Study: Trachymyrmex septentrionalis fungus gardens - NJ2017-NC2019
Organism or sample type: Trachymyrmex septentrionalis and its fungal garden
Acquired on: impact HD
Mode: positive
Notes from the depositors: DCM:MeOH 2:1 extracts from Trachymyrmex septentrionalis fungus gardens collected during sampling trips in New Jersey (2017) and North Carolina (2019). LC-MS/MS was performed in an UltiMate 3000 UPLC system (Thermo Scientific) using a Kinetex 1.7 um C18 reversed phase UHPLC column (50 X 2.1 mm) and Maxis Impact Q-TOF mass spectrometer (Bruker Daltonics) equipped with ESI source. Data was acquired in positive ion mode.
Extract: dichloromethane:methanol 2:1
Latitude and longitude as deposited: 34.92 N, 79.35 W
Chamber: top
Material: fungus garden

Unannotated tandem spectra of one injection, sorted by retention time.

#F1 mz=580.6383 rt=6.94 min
#Product m/z,rel_int [%]
268.286,11
296.320,17
297.320,5
300.309,2
324.354,21
325.357,5
328.345,2
352.388,7
562.621,6
563.630,3
577.380,2
578.575,3
580.638,100

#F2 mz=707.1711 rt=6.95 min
#Product m/z,rel_int [%]
91.027,4
184.054,84
185.056,5
223.048,8
224.046,6
283.036,4
284.997,5
285.998,6
299.049,7
300.054,6
301.046,9
355.060,12
356.062,12
357.060,12
358.059,4
359.017,8
360.020,5
361.018,10
372.091,5
373.091,7
431.083,5
707.170,100

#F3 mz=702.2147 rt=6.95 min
#Product m/z,rel_int [%]
167.033,8
184.054,100
223.048,22
224.047,6
225.030,10
266.985,6
281.037,7
284.998,14
297.073,5
299.050,27
300.052,11
341.010,8
355.061,44
356.063,22
357.060,11
359.020,24
360.021,10
361.026,5
371.091,13
372.092,4
373.073,5
429.084,9

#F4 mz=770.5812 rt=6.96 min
#Product m/z,rel_int [%]
93.040,15
94.036,25
181.136,14
184.055,20
273.208,11
278.236,33
279.241,17
282.267,14
290.236,100
291.237,35
292.251,11
300.277,19
308.248,32
376.314,18
392.345,12
572.502,30
573.505,13
574.515,11
590.514,58
591.516,29
752.561,13
753.571,16

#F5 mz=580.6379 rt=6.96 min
#Product m/z,rel_int [%]
268.288,6
282.302,2
296.320,16
297.323,3
300.316,6
324.352,19
325.353,5
328.350,3
352.387,6
353.391,5
562.623,8
578.659,4
580.638,100

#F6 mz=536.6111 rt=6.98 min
#Product m/z,rel_int [%]
256.248,6
262.241,2
264.253,2
282.271,2
283.249,3
284.281,2
284.320,2
296.319,2
307.101,1
311.284,6
312.287,1
469.374,1
478.494,1
533.418,1
534.454,2
534.607,1
536.611,100

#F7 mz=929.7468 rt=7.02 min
#Product m/z,rel_int [%]
184.056,6
195.046,9
279.147,6
321.227,7
461.357,7
501.349,12
613.490,7
615.488,8
729.573,6
757.605,7
792.574,10
797.591,37
798.599,25
799.608,69
800.613,47
801.605,7
909.721,8
911.736,13
912.738,12
926.747,7
927.734,82
929.747,100

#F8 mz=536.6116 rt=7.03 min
#Product m/z,rel_int [%]
95.059,1
208.188,4
219.121,1
256.252,8
262.240,2
264.256,1
282.266,1
282.308,1
283.249,2
284.286,3
284.323,4
296.317,3
311.282,5
469.351,1
478.490,2
533.463,3
534.472,2
534.595,2
536.612,100

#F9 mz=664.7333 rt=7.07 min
#Product m/z,rel_int [%]
189.144,3
352.387,24
353.396,3
356.382,6
405.221,4
406.228,3
437.179,4
489.350,5
491.360,3
495.266,11
496.264,4
551.330,6
552.333,4
607.398,3
622.032,4
646.723,7
647.728,3
661.461,11
662.474,7
662.577,3
664.732,100

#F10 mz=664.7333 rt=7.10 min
#Product m/z,rel_int [%]
109.075,5
135.091,4
352.386,41
353.390,10
354.388,4
356.379,5
439.195,6
495.266,15
496.269,6
551.328,9
552.331,4
607.393,4
646.721,12
647.724,3
661.463,9
661.617,3
662.474,11
664.733,100

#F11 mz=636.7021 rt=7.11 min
#Product m/z,rel_int [%]
109.072,4
137.032,4
173.111,4
324.352,19
328.350,4
352.385,18
353.387,4
618.689,7
619.688,4
634.149,8
634.428,7
636.704,100

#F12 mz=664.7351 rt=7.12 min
#Product m/z,rel_int [%]
173.098,3
191.158,3
352.383,19
353.391,11
356.382,4
357.387,3
383.237,3
439.194,5
489.359,3
490.358,3
495.260,15
496.299,3
551.331,5
552.333,3
607.402,4
646.729,5
647.727,5
661.468,11
662.402,3
662.473,12
662.534,4
664.735,100

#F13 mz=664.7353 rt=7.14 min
#Product m/z,rel_int [%]
135.090,3
159.098,3
193.105,3
223.113,3
284.812,3
311.287,3
352.384,29
353.390,6
356.381,3
405.218,5
439.198,3
489.351,9
495.261,16
551.328,7
552.326,4
607.382,6
646.720,7
661.465,15
661.535,3
662.467,19
662.701,3
664.733,100

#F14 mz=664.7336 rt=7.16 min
#Product m/z,rel_int [%]
109.073,3
193.063,3
195.080,4
311.286,3
352.386,39
353.388,6
354.395,3
356.382,6
405.212,3
406.224,3
437.190,3
489.353,7
495.259,18
496.271,5
551.322,7
646.732,6
647.727,3
661.467,27
661.546,3
662.474,14
662.745,3
664.735,100

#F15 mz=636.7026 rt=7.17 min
#Product m/z,rel_int [%]
255.108,3
283.252,6
324.358,13
325.357,3
352.383,15
618.695,3
619.686,6
633.143,4
633.353,4
633.433,4
634.146,4
634.428,4
634.507,3
634.548,4
634.604,4
635.152,5
636.702,100

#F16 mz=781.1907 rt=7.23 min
#Product m/z,rel_int [%]
184.055,5
223.045,7
224.048,6
225.031,5
284.995,4
286.997,6
299.050,12
300.053,5
301.047,5
355.062,16
356.065,12
357.059,18
358.055,6
359.019,12
360.020,9
361.018,12
371.092,6
372.094,7
373.092,5
431.083,5
778.760,4
781.191,100

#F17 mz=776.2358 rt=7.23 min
#Product m/z,rel_int [%]
167.036,8
184.053,14
223.048,45
224.048,9
225.026,17
281.039,13
284.997,21
297.070,15
299.049,35
300.053,11
341.008,8
355.061,100
356.064,29
357.059,19
358.055,9
359.021,43
360.020,23
371.094,30
372.095,10
415.030,8
429.081,27
430.085,11

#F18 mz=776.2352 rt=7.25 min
#Product m/z,rel_int [%]
184.054,10
223.048,38
225.027,13
266.985,11
281.037,10
284.999,29
285.997,10
297.070,10
299.051,51
300.050,15
301.046,12
341.010,12
355.061,100
356.063,46
357.058,33
359.021,34
360.023,22
361.018,12
371.094,30
372.091,9
373.085,11
429.084,25

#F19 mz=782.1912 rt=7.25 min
#Product m/z,rel_int [%]
184.053,4
223.047,5
224.045,3
225.041,4
284.997,3
286.997,3
299.053,5
300.045,3
301.046,7
355.061,8
356.063,10
357.060,10
358.059,8
359.020,5
360.023,4
361.022,7
362.018,3
373.090,5
429.079,3
431.085,5
432.083,4
782.192,100

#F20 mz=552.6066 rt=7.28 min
#Product m/z,rel_int [%]
268.286,2
282.308,2
296.320,52
297.323,11
300.314,5
534.598,9
535.598,5
550.626,13
552.606,100

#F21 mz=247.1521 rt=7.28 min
#Product m/z,rel_int [%]
107.033,6
124.062,100
125.064,7
148.065,29
149.073,3
165.091,10

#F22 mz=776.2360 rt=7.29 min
#Product m/z,rel_int [%]
149.022,9
167.034,9
223.048,25
225.026,11
281.039,9
284.998,21
297.072,8
299.050,47
300.050,15
341.009,8
355.062,100
356.063,34
357.059,20
359.019,43
360.021,12
361.019,8
371.093,28
372.093,12
373.091,11
415.030,10
429.083,19
430.084,10

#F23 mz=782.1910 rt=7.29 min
#Product m/z,rel_int [%]
184.051,3
223.046,4
224.047,4
225.028,4
283.037,3
284.996,5
285.999,4
286.996,5
299.053,5
300.052,6
301.045,7
355.063,9
356.060,12
357.059,10
358.060,7
360.022,6
361.018,8
373.089,6
374.089,4
431.081,6
779.661,4
782.190,100

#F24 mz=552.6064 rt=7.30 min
#Product m/z,rel_int [%]
282.305,2
296.321,52
297.325,10
300.315,6
301.320,2
324.351,2
534.595,6
535.596,3
550.624,13
552.606,100

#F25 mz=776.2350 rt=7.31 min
#Product m/z,rel_int [%]
149.022,9
223.048,33
225.025,20
281.041,7
284.997,28
299.050,31
301.047,9
341.011,12
355.062,100
356.065,29
357.059,26
359.019,39
360.021,16
361.019,8
371.093,38
372.096,12
373.086,12
429.081,20
430.090,8
431.085,7
445.114,10
773.610,12

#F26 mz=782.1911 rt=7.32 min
#Product m/z,rel_int [%]
124.063,9
184.057,9
223.052,7
224.050,7
267.984,5
299.045,7
301.044,6
302.049,6
313.263,6
343.007,7
356.060,13
357.063,13
358.057,10
359.063,6
360.021,6
362.024,9
372.099,10
373.088,8
431.072,7
779.556,8
780.674,8
782.187,100

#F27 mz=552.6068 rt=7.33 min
#Product m/z,rel_int [%]
282.303,3
296.320,55
297.324,11
300.314,7
534.595,9
535.597,5
550.626,12
552.606,100

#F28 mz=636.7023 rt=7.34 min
#Product m/z,rel_int [%]
324.352,23
325.355,3
338.272,3
351.167,3
352.384,17
618.694,8
620.633,3
633.289,3
634.142,4
634.414,4
636.701,100

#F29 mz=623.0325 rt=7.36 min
#Product m/z,rel_int [%]
289.932,6
331.944,14
351.952,9
393.963,17
413.971,12
415.966,14
455.984,19
457.977,4
475.990,17
477.986,33
540.004,85
541.008,8
558.016,28
620.707,6
623.031,100

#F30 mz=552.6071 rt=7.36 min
#Product m/z,rel_int [%]
282.301,2
296.321,57
297.322,13
300.315,5
534.597,10
535.600,4
550.627,17
552.606,100
